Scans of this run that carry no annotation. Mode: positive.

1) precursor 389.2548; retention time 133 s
57.0703 6
70.0657 21
84.0807 4
85.0646 5
95.0853 5
110.0717 43
125.0703 5
130.0653 37
138.0653 4
162.1028 10
166.0616 10
207.1228 8
209.1286 8
217.1061 5
218.1429 7
235.1189 94
246.1941 4
257.1660 7
302.1831 4
371.2444 51
389.2499 100

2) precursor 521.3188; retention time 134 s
86.0968 11
209.1647 10
219.0845 6
219.1080 6
239.0866 14
242.1112 4
257.0973 11
267.1554 34
277.1380 5
285.1658 56
295.1503 11
303.1764 17
303.3247 4
313.1608 75
331.1258 5
331.1714 100
465.3315 4
493.3264 4
511.3344 24

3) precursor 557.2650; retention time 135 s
285.0911 10
303.1016 100
321.1127 39
331.0964 31
333.0894 7
349.1039 7
534.2829 4

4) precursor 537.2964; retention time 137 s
84.9602 76
102.9706 10
283.1326 21
301.1434 68
311.1275 9
319.1540 40
329.1383 100
347.1488 44
352.1550 4

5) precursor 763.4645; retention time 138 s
84.9602 32
102.9705 5
283.1332 11
301.1435 38
311.1283 10
319.1546 26
329.1383 100
347.1489 47

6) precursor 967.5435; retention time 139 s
182.7882 3
217.2012 12
217.2280 9
303.3412 5
422.2389 9
466.2641 8
579.3517 4
767.0456 3
852.4866 5
878.4817 4
896.5026 20
923.5143 5
949.5256 4
967.5447 100

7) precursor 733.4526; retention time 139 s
56.9655 6
219.0774 4
219.1029 6
317.1384 100
335.1490 38
507.2890 7
525.2983 42

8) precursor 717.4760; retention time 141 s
86.0969 6
219.0901 10
285.1645 7
368.2387 5
396.2350 6
463.3129 35
491.3065 16
509.3183 100
527.3265 9

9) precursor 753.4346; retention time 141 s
74.9315 5
219.0766 4
219.1008 5
283.1333 9
301.1432 100
319.1082 14
319.1530 79
337.1197 74
355.1284 5
491.2919 8
509.3010 45
545.2810 13

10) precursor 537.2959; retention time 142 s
84.9602 75
102.9707 10
283.1326 19
301.1434 62
311.1274 9
319.1539 42
329.1382 100
347.1487 46
352.1542 4

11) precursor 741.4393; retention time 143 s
86.0970 7
154.1589 19
181.1697 10
217.1252 4
325.1237 9
390.1866 15
392.2029 10
404.2019 15
505.2874 8
515.2711 7
533.2814 100

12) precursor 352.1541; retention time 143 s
84.9602 100
102.9706 12
283.1322 15
301.1433 54
311.1271 5
319.1540 37
329.1381 53
347.1486 23

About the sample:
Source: Staphylococcus
MS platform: Q Exactive HF
Preparation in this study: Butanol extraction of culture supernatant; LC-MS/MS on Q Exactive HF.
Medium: BM
Title: Staphylococcus epidermidis antimicrobial peptides and heterologous BGC knockout
Keywords: Antimicrobial Peptides, Non-targeted Metabolomics
